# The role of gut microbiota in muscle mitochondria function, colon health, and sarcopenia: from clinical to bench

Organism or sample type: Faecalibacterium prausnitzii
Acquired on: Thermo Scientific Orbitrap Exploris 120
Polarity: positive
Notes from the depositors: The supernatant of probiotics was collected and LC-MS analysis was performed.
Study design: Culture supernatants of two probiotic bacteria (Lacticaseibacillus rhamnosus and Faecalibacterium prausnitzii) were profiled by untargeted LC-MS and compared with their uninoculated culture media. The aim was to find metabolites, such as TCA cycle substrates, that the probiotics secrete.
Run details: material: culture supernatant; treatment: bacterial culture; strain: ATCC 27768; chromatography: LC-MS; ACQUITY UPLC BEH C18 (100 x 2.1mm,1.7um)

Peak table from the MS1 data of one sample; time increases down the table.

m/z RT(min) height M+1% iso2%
880.3 0.43 2.3e5 - -
165.1 0.44 3.4e6 - -
104.1 0.44 2.8e6 - -
229.1 0.44 2.7e6 - -
114.1 0.44 2.2e6 - -
217.1 0.44 1.6e6 - -
210.1 0.44 1.1e6 - -
95.1 0.44 1.1e6 - -
166.1 0.44 1.1e6 - -
135.1 0.44 6.8e5 - -
316.2 0.44 5.7e5 - -
267.2 0.45 3.2e6 11 30
240.1 0.45 2.6e6 - -
305.2 0.45 1.9e6 - -
152.1 0.45 1.5e6 - -
215.1 0.45 1.4e6 - -
188.1 0.45 1.3e6 - -
256.1 0.45 1.3e6 - -
251.2 0.45 1.3e6 - -
179.1 0.45 1.1e6 - -
203.1 0.45 1.0e6 - -
244.2 0.45 8.0e5 - -
136.1 0.45 6.9e5 - -
325.2 0.45 6.4e5 28 -
142.1 0.45 5.8e5 - -
334.2 0.45 5.2e5 - -
232.1 0.45 4.9e5 - -
271.1 0.45 4.1e5 - -
187.1 0.45 3.4e5 - -
1179.3 0.45 2.4e5 - -
209.1 0.46 3.7e6 - -
387.1 0.46 1.9e6 14 -
394.2 0.46 1.8e6 19 -
235.1 0.46 1.8e6 - -
157.1 0.46 1.8e6 - -
196.1 0.46 1.3e6 - -
243.1 0.46 1.3e6 - -
84.1 0.46 1.2e6 - -
422.3 0.46 1.1e6 - -
138.1 0.46 1.0e6 - -
